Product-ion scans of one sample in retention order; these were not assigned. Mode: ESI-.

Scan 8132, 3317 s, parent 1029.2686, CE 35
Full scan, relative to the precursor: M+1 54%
m/z	INTENSITY %
608.3680	62.16
627.1118	59.03
666.2102	100.00
759.6123	37.06
853.6823	19.74
893.6421	56.45
950.1249	40.21
958.5867	87.74
1008.6040	73.29

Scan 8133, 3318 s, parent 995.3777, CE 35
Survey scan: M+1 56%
m/z	INTENSITY %
380.4479	11.10
449.4831	27.15
535.1384	23.00
545.3157	10.69
605.6158	19.20
641.6098	33.59
644.3165	31.54
687.7972	9.67
718.2756	16.10
743.6458	10.78
761.0627	19.89
804.5608	18.64
816.4645	12.66
850.3163	31.01
866.4867	28.15
867.5006	20.39
934.7087	23.02
950.1229	40.92
952.4415	100.00
963.5767	27.54
976.3354	13.65
979.2712	29.69

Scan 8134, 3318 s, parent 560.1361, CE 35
m/z	INTENSITY %
514.1487	4.53
515.2678	26.46
516.2737	100.00

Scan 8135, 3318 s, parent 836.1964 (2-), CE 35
m/z	INTENSITY %
628.2519	4.21
792.2529	100.00
818.3386	3.46

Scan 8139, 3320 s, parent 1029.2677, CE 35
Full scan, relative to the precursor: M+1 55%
m/z	INTENSITY %
345.0535	8.72
508.1054	8.40
571.2135	13.29
643.6137	6.95
739.5274	4.46
745.8105	4.52
809.8989	11.98
811.3108	16.85
828.8955	19.71
855.2975	13.29
874.3861	17.57
914.4246	6.24
941.6366	44.36
945.3907	42.70
970.8568	22.30
987.2396	100.00
987.8699	34.33
1012.2305	7.08
1013.3907	6.58

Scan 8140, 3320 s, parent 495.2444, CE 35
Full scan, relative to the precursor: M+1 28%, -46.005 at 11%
m/z	INTENSITY %
247.1983	41.11
261.1379	17.57
349.3060	43.02
351.2971	23.79
357.1013	15.30
381.0918	100.00
418.4676	18.82
424.2473	8.19
427.4755	10.32
435.4058	25.56
438.0758	17.75
451.2439	28.17
452.5258	19.47
465.5180	47.80
466.2844	18.04
476.3943	53.66

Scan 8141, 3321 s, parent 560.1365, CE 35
m/z	INTENSITY %
514.1570	4.64
515.3954	26.98
516.2247	100.00

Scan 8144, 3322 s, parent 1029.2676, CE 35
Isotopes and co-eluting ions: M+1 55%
m/z	INTENSITY %
547.2742	11.26
554.2337	17.49
569.4648	12.55
605.3486	12.60
675.3822	26.27
683.5781	47.07
806.3306	19.85
855.8389	9.47
895.1233	19.45
908.3510	21.94
945.3198	58.54
945.9803	6.95
968.7625	42.38
981.3789	5.74
986.6929	100.00
987.4623	79.35
1012.2322	27.69
1013.6548	47.09

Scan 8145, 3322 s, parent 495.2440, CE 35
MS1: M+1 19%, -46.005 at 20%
m/z	INTENSITY %
187.2075	11.76
231.1026	22.72
246.9264	28.08
260.0400	24.56
261.2145	11.79
273.2276	30.64
301.1285	63.18
331.2985	100.00
337.0217	35.47
366.0540	11.43
381.1989	61.38
382.3589	6.35
387.2425	6.09
447.3776	13.29
465.2003	94.34
467.2818	11.39
477.1973	75.20

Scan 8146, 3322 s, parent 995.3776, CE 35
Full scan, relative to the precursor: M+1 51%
m/z	INTENSITY %
505.0793	62.55
524.8278	27.25
525.5383	36.18
589.4636	39.40
603.0701	47.19
644.5536	90.43
684.4061	35.33
687.5831	43.26
745.4814	86.72
791.2986	53.56
803.2303	86.67
805.0519	56.40
833.2267	60.64
873.1237	37.92
908.5833	35.82
909.5599	69.04
919.0499	41.14
921.1067	53.86
935.3334	31.86
953.5083	100.00
979.3027	31.10
980.1041	55.37

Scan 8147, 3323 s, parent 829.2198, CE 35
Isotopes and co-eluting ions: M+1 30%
m/z	INTENSITY %
653.6874	6.40
784.7795	16.00
785.4860	100.00
811.5624	6.53

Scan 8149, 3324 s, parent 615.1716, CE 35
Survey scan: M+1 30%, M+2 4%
m/z	INTENSITY %
307.2037	10.80
313.2135	3.03
425.2121	31.71
427.3111	100.00
451.2369	7.07
469.2473	95.41
471.2197	50.98
509.2221	31.91
513.1296	7.17
553.2476	4.63
571.2383	17.30
597.2277	6.88

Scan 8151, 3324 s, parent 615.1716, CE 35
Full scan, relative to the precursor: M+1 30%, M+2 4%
m/z	INTENSITY %
306.1561	4.16
307.2009	7.25
349.1439	6.12
425.1696	27.37
427.2731	71.68
428.3531	25.73
451.1429	6.67
469.1921	100.00
470.2399	26.76
471.1679	56.74
472.1901	7.32
509.2625	27.00
510.2829	8.84
513.1362	8.86
553.1337	3.78
554.9276	3.38
571.1833	25.02
572.2268	5.33
597.3957	9.86

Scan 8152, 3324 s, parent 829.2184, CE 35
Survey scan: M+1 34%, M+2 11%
m/z	INTENSITY %
653.7566	3.79
784.0884	3.77
785.3791	100.00
811.4113	3.20

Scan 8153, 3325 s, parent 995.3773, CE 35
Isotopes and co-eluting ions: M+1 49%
m/z	INTENSITY %
525.0477	39.67
575.3999	13.24
597.6865	26.51
603.5677	12.26
631.1818	43.16
686.2094	10.61
688.4216	45.04
711.4609	16.06
789.9994	18.68
805.3630	23.16
816.7382	42.68
821.3627	24.17
825.5269	12.70
835.3267	36.89
847.2998	26.46
865.7844	37.08
902.8370	35.96
909.7178	13.07
953.4087	100.00
965.5133	44.17
969.7588	13.68
975.0593	14.45

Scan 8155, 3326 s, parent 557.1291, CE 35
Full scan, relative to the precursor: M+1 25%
m/z	INTENSITY %
349.1520	4.38
471.1606	4.93
513.1208	100.00

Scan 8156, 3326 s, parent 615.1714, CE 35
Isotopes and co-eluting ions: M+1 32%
m/z	INTENSITY %
307.1796	11.93
313.1515	3.74
349.1538	4.41
389.1905	3.03
425.2171	23.93
427.2352	100.00
451.3258	4.38
469.2071	97.85
471.0916	57.52
509.3021	27.32
513.2230	6.06
553.1609	8.05
555.3450	4.31
571.2890	20.98
597.3525	9.95

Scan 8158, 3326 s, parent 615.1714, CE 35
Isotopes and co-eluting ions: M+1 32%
m/z	INTENSITY %
306.1799	4.08
307.2035	12.04
308.2088	3.91
313.1274	6.04
349.2646	4.86
425.1727	27.78
427.2429	100.00
428.2928	33.74
451.2206	5.93
469.2223	89.60
470.2184	37.40
471.1885	62.30
472.2899	17.75
509.3151	29.83
510.3652	11.79
513.2025	5.88
553.1245	8.62
555.4606	6.63
571.2300	22.01
572.2465	7.90
597.3167	14.89
598.3270	7.32

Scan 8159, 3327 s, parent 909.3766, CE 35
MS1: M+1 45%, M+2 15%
m/z	INTENSITY %
271.1635	12.61
486.4563	10.77
487.1177	14.12
509.3405	11.44
597.4291	11.96
601.8511	9.89
607.1935	10.33
608.2962	10.77
631.2632	23.43
677.3754	12.48
713.1025	15.10
734.4525	12.99
740.5499	12.08
761.3802	25.90
823.4232	13.28
865.3472	100.00
877.2693	20.02
879.3629	53.76
887.2706	9.94
889.6285	22.79
890.2589	30.13
891.2426	96.97

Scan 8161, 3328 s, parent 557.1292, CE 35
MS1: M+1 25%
m/z	INTENSITY %
349.2618	3.52
471.2374	6.37
513.2086	100.00

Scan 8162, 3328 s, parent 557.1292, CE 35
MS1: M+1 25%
m/z	INTENSITY %
349.2355	6.36
472.2017	5.08
513.2980	76.56
514.2505	100.00

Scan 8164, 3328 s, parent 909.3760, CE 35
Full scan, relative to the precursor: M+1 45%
m/z	INTENSITY %
459.1829	26.44
495.5165	13.27
505.2866	18.64
527.6088	12.26
595.1910	10.99
605.5842	15.55
613.4604	22.36
630.7133	20.86
660.2245	23.80
701.6420	18.47
709.8423	65.58
732.6033	20.18
747.5334	26.37
775.3506	17.69
788.4733	13.61
822.1022	12.56
831.2381	18.35
851.3759	16.28
865.3002	98.05
879.2397	67.38
886.8832	14.26
891.0410	100.00

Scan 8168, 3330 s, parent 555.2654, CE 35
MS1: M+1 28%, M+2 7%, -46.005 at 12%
m/z	INTENSITY %
221.1176	8.55
313.3255	26.76
342.9069	3.04
360.8981	3.90
374.0897	12.13
391.0229	6.06
469.1778	4.94
479.1881	8.76
509.2673	100.00
511.3627	4.25
513.0546	3.06
537.3926	27.42

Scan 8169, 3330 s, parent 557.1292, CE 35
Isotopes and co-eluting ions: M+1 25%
m/z	INTENSITY %
473.2403	6.49
513.3017	3.92
514.6271	6.55
515.3219	100.00
541.4135	3.37

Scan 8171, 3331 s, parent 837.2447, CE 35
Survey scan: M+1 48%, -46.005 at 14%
m/z	INTENSITY %
792.6954	20.12
793.4268	100.00

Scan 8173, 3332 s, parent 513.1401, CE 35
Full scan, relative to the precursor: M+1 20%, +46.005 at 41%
m/z	INTENSITY %
163.0095	67.87
187.1183	4.98
308.1256	4.53
349.2358	100.00
365.2772	14.81
367.1082	18.51
391.2227	3.37
427.2090	7.29
452.2587	7.73
455.3676	9.53
468.3749	6.01
469.2362	64.94

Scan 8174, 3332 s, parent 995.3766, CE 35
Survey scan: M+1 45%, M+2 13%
m/z	INTENSITY %
427.1147	23.84
563.5625	24.24
569.1918	23.11
571.2927	24.84
573.9714	21.39
587.3319	21.97
653.0668	18.69
671.4512	28.56
703.1658	21.66
713.5422	24.46
785.4802	20.34
789.3143	86.33
815.7327	37.72
817.7720	49.32
891.6713	49.37
907.5583	19.75
908.3356	36.13
951.0680	100.00
960.4008	30.59
971.0527	40.70
972.4263	89.26
977.5541	33.84

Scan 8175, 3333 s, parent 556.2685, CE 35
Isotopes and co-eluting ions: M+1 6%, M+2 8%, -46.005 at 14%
m/z	INTENSITY %
210.1736	6.18
222.8855	14.47
269.0316	31.03
297.3654	11.54
345.2737	24.40
347.1549	8.62
349.1476	41.46
382.1101	22.38
383.1179	32.15
390.8486	10.59
412.4179	23.29
508.3723	44.78
510.2208	100.00
512.4158	22.94
514.3414	18.86
520.4516	21.30
524.4981	18.63
525.3278	52.78
529.2998	56.10
538.3410	55.27
539.2111	28.56
547.3785	14.44

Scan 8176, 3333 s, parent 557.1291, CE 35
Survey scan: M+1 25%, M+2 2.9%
m/z	INTENSITY %
473.4210	3.30
515.2116	100.00
517.5248	3.13
541.3391	4.33

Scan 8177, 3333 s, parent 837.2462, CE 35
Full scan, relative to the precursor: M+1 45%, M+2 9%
m/z	INTENSITY %
793.2482	100.00

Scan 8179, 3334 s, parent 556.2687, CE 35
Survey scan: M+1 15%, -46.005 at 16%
m/z	INTENSITY %
260.0493	17.71
356.9269	5.00
365.2501	8.64
409.3847	5.21
453.3190	4.02
460.1701	7.79
481.1530	28.08
484.1525	9.05
493.1152	22.61
495.7427	8.40
496.4340	6.06
497.3953	11.76
510.3401	100.00
512.6740	5.66
513.2893	6.06
524.4426	13.71
526.4625	7.95
538.3758	26.22
540.9839	20.58

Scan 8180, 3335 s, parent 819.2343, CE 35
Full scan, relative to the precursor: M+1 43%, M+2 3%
m/z	INTENSITY %
545.2886	5.46
563.3995	3.03
774.6684	6.45
775.3305	100.00
800.2761	6.68
801.2121	3.51

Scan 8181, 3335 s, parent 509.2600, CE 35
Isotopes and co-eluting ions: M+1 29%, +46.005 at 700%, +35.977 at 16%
m/z	INTENSITY %
199.1038	3.92
275.0343	4.33
289.1242	3.18
307.2191	3.60
347.2816	3.95
403.4142	3.43
421.2267	100.00
439.3683	8.32
491.2641	4.11

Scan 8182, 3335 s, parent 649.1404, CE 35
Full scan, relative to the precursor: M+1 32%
m/z	INTENSITY %
254.2564	17.75
272.2280	22.30
274.0578	14.54
313.0944	14.55
376.3432	14.48
388.2683	9.53
419.2231	11.91
473.3607	10.08
563.6236	9.19
569.8448	13.48
583.3625	9.78
587.5990	22.42
588.3203	15.14
604.5093	12.10
605.4648	28.64
606.2973	100.00
613.6312	10.82
618.0634	26.20
627.8417	22.78
631.4000	28.61
632.3519	32.42
634.8273	10.21

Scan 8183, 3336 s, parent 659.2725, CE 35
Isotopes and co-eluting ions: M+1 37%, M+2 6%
m/z	INTENSITY %
504.1908	8.94
518.3895	3.42
535.7574	6.92
536.3677	100.00
565.3909	12.07
567.3664	12.57
583.3416	7.81
599.2501	40.26
609.3743	35.69
615.4090	3.65
627.3531	56.54
641.3967	63.43

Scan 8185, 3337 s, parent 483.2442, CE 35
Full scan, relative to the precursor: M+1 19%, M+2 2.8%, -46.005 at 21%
m/z	INTENSITY %
437.3040	100.00

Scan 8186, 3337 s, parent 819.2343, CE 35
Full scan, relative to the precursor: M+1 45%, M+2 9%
m/z	INTENSITY %
545.2890	4.24
563.2549	3.03
774.7441	15.64
775.3740	100.00
801.3472	3.83

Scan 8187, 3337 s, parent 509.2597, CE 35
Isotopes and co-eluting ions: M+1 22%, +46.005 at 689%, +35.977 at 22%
m/z	INTENSITY %
347.2166	3.80
403.1759	3.04
421.3393	100.00
439.3793	7.12

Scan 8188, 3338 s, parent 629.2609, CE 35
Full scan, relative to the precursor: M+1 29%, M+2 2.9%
m/z	INTENSITY %
585.3380	100.00
611.3881	3.85

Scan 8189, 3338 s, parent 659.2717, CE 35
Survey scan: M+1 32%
m/z	INTENSITY %
504.2612	12.72
536.2396	100.00
565.2706	7.33
567.3506	11.32
583.3592	14.97
599.4051	22.81
609.3589	39.53
615.2123	6.56
627.3489	49.68
641.3848	48.22

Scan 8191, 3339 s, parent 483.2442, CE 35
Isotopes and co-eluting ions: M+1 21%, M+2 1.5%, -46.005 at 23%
m/z	INTENSITY %
437.3033	100.00

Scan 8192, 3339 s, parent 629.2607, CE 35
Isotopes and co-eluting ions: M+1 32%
m/z	INTENSITY %
585.4140	100.00
611.3694	3.21

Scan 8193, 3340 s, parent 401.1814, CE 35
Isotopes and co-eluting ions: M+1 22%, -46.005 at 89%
m/z	INTENSITY %
160.8903	12.93
166.8536	7.58
201.2236	9.30
207.1826	22.36
264.9963	12.43
269.2483	45.68
272.2886	7.58
285.2872	14.62
293.1491	35.94
299.2501	17.36
313.1288	13.12
320.9861	7.97
327.3625	14.95
330.1030	11.40
355.1591	100.00
357.2755	66.89
358.9111	31.96
365.1895	24.43
369.1344	16.31
381.2683	11.11
383.3013	70.56
387.2754	16.74

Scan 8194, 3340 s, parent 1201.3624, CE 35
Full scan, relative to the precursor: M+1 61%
m/z	INTENSITY %
387.3926	9.86
463.7379	15.20
518.7146	16.39
1021.3370	22.60
1124.4863	22.35
1141.6794	22.00
1155.0323	9.55
1156.5934	100.00
1157.4109	16.66
1172.0889	24.69
1182.4407	71.88
1183.3837	23.19

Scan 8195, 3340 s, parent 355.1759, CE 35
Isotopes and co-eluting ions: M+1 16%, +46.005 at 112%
m/z	INTENSITY %
152.8844	11.54
185.0654	7.62
193.0919	23.46
197.1614	6.09
221.0207	7.79
223.1505	4.12
230.9000	7.49
239.2226	5.46
253.1129	5.98
267.2980	12.49
268.9501	11.54
270.9076	12.96
295.1252	16.38
309.1138	11.34
310.2977	4.65
311.2469	30.76
318.2047	5.81
323.3679	4.06
327.2084	8.68
337.2442	100.00
339.0415	15.72
340.3622	3.90

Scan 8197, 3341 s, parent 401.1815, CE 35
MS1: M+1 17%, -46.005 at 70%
m/z	INTENSITY %
128.9244	12.27
151.0060	13.07
153.0723	17.59
161.1274	31.40
175.1219	28.96
201.0743	11.51
209.0071	14.99
217.0231	12.70
221.2141	17.77
225.9510	13.06
233.0449	16.48
239.1791	30.13
269.0197	50.83
278.2190	8.33
281.2599	18.19
295.3517	21.81
341.2855	13.11
354.8333	11.87
356.8324	88.48
365.3347	19.56
368.0051	10.55
383.2812	100.00

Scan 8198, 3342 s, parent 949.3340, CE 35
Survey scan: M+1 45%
m/z	INTENSITY %
905.3592	100.00

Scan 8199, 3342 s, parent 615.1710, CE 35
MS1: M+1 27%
m/z	INTENSITY %
307.1644	13.02
308.1165	11.96
325.3006	5.40
350.3087	7.54
426.1807	10.87
427.2754	12.70
428.2542	43.80
429.2747	10.82
451.2279	6.25
452.2236	19.35
469.2274	34.11
470.1928	100.00
471.3002	59.77
472.1979	92.19
473.1510	19.38
510.2711	17.11
513.1358	6.75
514.1960	26.54
554.1940	18.75
572.3518	7.54
598.2396	5.69
599.3523	6.23

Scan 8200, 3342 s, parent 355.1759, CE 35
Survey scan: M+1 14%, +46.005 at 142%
m/z	INTENSITY %
152.9792	9.42
193.1185	16.85
221.1990	6.73
235.2505	12.43
241.0369	6.35
251.2065	6.68
257.0461	8.30
263.0165	14.49
283.1362	10.12
293.2914	21.80
295.3351	7.34
296.2664	7.65
297.3028	6.47
309.1223	22.30
309.9853	21.62
311.2950	23.25
319.3156	13.24
327.3087	13.40
337.2545	100.00
338.2659	10.54
339.1353	9.03
340.3311	11.98

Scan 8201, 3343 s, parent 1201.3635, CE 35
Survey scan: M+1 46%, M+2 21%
m/z	INTENSITY %
519.3013	6.40
538.4193	10.68
635.6720	55.52
677.3527	8.22
786.3473	63.87
840.3540	25.10
894.7050	17.24
986.7938	26.81
1023.3838	25.02
1024.6520	6.38
1034.1766	41.87
1105.4403	25.85
1112.5491	9.38
1150.5994	7.02
1156.3882	28.91
1157.3306	100.00
1170.4766	26.10
1182.6965	24.52
1183.5667	34.06

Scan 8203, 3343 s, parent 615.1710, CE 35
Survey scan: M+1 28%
m/z	INTENSITY %
307.1571	11.36
308.3488	8.98
349.1202	6.03
425.1793	8.85
426.2661	12.87
427.3982	16.76
428.2795	33.13
429.3647	9.65
451.2489	10.34
452.1622	18.41
469.1996	37.79
470.2162	85.16
471.2734	50.98
472.2094	100.00
473.2819	16.44
510.1476	13.27
513.3325	6.43
514.2259	25.68
515.2136	6.40
554.2828	22.25
572.1511	5.73
599.1711	5.17

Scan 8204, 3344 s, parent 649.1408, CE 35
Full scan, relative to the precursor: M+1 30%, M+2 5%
m/z	INTENSITY %
272.2142	10.02
376.2821	3.56
426.2156	3.19
533.1679	3.88
547.2554	3.98
553.2802	4.89
605.3057	100.00
627.4266	3.70
630.3459	3.25
631.1721	4.62

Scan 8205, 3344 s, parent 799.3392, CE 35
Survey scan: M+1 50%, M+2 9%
m/z	INTENSITY %
354.9550	16.80
469.5492	11.02
514.3787	20.85
545.2404	33.30
546.0650	33.15
546.6683	17.93
563.3477	18.71
587.3421	13.48
615.2203	31.45
665.2503	16.85
677.8096	18.37
701.6461	13.15
702.9935	10.56
711.3964	13.39
719.5551	11.19
751.2563	13.32
753.3162	8.83
754.6192	62.99
755.4038	100.00
768.4824	20.67
777.1036	34.50
781.5342	14.69

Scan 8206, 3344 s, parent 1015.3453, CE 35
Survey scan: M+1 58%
m/z	INTENSITY %
417.4772	15.49
505.2107	18.01
522.5331	13.82
545.3394	16.63
604.2527	16.55
639.6384	22.31
673.4719	22.99
688.9606	16.28
745.1591	29.79
785.1797	20.97
805.0590	24.58
841.3608	14.07
851.2555	17.76
893.7300	18.95
913.4221	18.71
926.5901	13.78
938.1855	14.21
969.3899	22.17
971.4087	100.00
995.3262	14.34
996.2900	22.46
997.3567	15.08

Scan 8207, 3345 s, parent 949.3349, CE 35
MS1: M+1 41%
m/z	INTENSITY %
861.2082	3.15
904.1280	4.68
905.3656	100.00
916.5899	4.24

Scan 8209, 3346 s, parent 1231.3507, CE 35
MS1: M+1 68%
m/z	INTENSITY %
615.2107	26.66
665.4305	19.42
704.8683	12.73
861.6744	42.82
1051.0533	22.61
1067.4897	19.79
1140.9956	19.74
1159.2156	24.33
1192.2250	100.00
1200.2102	30.00
1212.0150	53.86
1213.4175	11.18

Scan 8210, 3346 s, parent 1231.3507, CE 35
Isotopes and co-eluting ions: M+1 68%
m/z	INTENSITY %
361.1631	24.96
425.1517	8.34
469.3294	14.04
612.9993	32.32
615.3953	60.84
652.9049	13.27
717.4813	27.34
719.2973	13.77
856.2274	10.22
924.1122	28.64
958.7754	14.43
995.0929	6.49
1021.8901	42.92
1153.4724	62.99
1169.4014	10.19
1183.4629	37.08
1187.5312	100.00
1188.6987	34.08
1197.5164	53.08
1199.2949	30.69
1200.6869	45.53
1212.0540	79.30

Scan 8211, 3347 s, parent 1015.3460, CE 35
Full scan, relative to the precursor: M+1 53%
m/z	INTENSITY %
345.3502	32.03
361.0484	14.94
383.9625	33.54
491.2394	38.65
607.8462	12.46
615.5360	13.20
619.4268	14.73
657.4357	13.32
707.1960	28.81
721.4839	44.80
739.4390	24.29
758.8731	20.59
769.3427	27.34
835.5262	14.60
857.2330	13.94
874.4818	12.23
912.6309	25.81
927.1102	17.16
970.5978	11.99
978.6650	31.57
983.4578	21.90
997.6656	100.00

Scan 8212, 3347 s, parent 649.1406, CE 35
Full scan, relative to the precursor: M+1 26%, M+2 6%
m/z	INTENSITY %
272.1931	4.76
473.3235	3.13
603.4580	6.39
604.6537	15.41
605.4035	100.00
613.5178	3.03
630.5878	11.19
631.3862	9.23

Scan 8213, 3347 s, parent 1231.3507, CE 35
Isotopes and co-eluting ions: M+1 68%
m/z	INTENSITY %
615.4098	83.20
616.1500	31.57
787.5746	27.78
986.3121	11.00
1022.1925	22.39
1043.1974	15.34
1068.5979	62.26
1088.4172	24.26
1172.2516	13.82
1188.0367	11.80
1189.4154	14.69
1200.4828	61.13
1203.5059	37.48
1213.0577	26.00
1214.7576	40.77
1215.3755	100.00

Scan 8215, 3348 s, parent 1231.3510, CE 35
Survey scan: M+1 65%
m/z	INTENSITY %
544.6234	35.62
595.3884	14.45
961.2651	27.22
1067.2755	91.26
1147.2648	19.78
1187.6449	90.53
1199.5026	36.45
1201.4702	45.31
1211.9888	100.00

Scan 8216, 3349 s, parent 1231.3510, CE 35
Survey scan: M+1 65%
m/z	INTENSITY %
469.6786	41.24
493.3912	21.61
570.6060	51.17
639.3966	67.77
759.4285	39.75
924.0966	88.96
1088.4047	100.00
1185.5718	48.85
1188.3188	28.83
1201.0989	39.62
1212.2561	93.85

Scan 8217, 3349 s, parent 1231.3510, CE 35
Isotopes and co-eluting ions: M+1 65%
m/z	INTENSITY %
554.6632	17.64
588.2106	10.42
615.2672	72.75
616.0507	100.00
616.6665	14.60
624.4825	11.44
668.3313	18.46
749.8415	12.00
778.8011	7.17
837.3674	35.23
876.2882	8.59
996.7834	45.17
1021.0183	9.69
1044.4838	23.34
1051.8374	27.95
1102.7091	12.99
1188.2306	73.29
1189.7050	12.21
1200.7438	37.50
1212.5947	29.76
1214.2948	23.16
1215.9758	38.11

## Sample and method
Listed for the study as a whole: Petroselinum crispum, blank sample
Instrument: LTQ-FT (Thermo Fisher Scientific)
Sample: tissue: shoot; cultivar: Paramount; organism: Petroselinum crispum; treatment: cultivation shelf grown
Project: LC-MS analysis of parsley
Accession: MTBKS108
